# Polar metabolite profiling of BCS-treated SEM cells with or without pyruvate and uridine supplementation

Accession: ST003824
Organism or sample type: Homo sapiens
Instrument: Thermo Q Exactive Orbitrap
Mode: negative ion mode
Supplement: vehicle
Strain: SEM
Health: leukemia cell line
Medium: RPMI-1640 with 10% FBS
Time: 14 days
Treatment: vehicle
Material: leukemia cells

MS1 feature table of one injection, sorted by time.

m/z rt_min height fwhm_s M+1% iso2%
116.983 12.64 4.5e5 9 - -
205.160 12.64 1.4e5 323 - -
185.155 12.64 1.3e5 326 - -
161.046 12.64 8.7e4 312 - -
177.092 12.64 7.3e4 321 - -
88.988 12.64 6.6e4 114 - -
163.113 12.64 6.5e4 295 - -
155.108 12.64 6.4e4 248 - -
149.009 12.64 6.2e4 200 - -
516.965 12.67 1.3e5 17 23 -
144.111 12.67 9.0e4 314 - -
565.098 12.75 1.2e5 26 - -
87.009 12.77 3.3e5 265 - -
199.008 12.77 2.3e5 57 - -
503.981 12.77 9.5e4 22 24 -
218.019 12.80 7.0e4 22 - -
125.024 12.85 8.1e5 22 - -
97.029 12.85 1.8e5 25 - -
427.054 12.85 1.5e5 20 15 -
213.186 12.85 8.2e4 318 - -
146.025 12.85 7.0e4 311 - -
172.025 12.88 1.4e6 22 6 -
392.047 12.88 5.7e5 21 14 -
80.965 12.88 4.4e5 161 - -
112.988 12.88 2.3e5 9 - -
169.014 12.88 2.0e5 19 - -
337.041 12.88 1.6e5 11 16 -
356.026 12.88 1.1e5 14 - -
142.027 12.88 8.1e4 20 - -
361.041 12.93 7.9e4 12 12 8
312.036 12.95 7.9e5 14 14 2
121.029 12.98 6.9e5 15 - -
160.893 12.98 2.1e5 39 - -
112.988 12.98 2.0e5 6 - -
524.982 12.98 6.5e4 15 - -
236.870 13.01 2.7e5 28 - -
421.872 13.01 2.3e5 19 11 41
156.895 13.01 1.9e5 36 - -
493.850 13.01 1.1e5 17 - -
420.873 13.01 1.1e5 19 - -
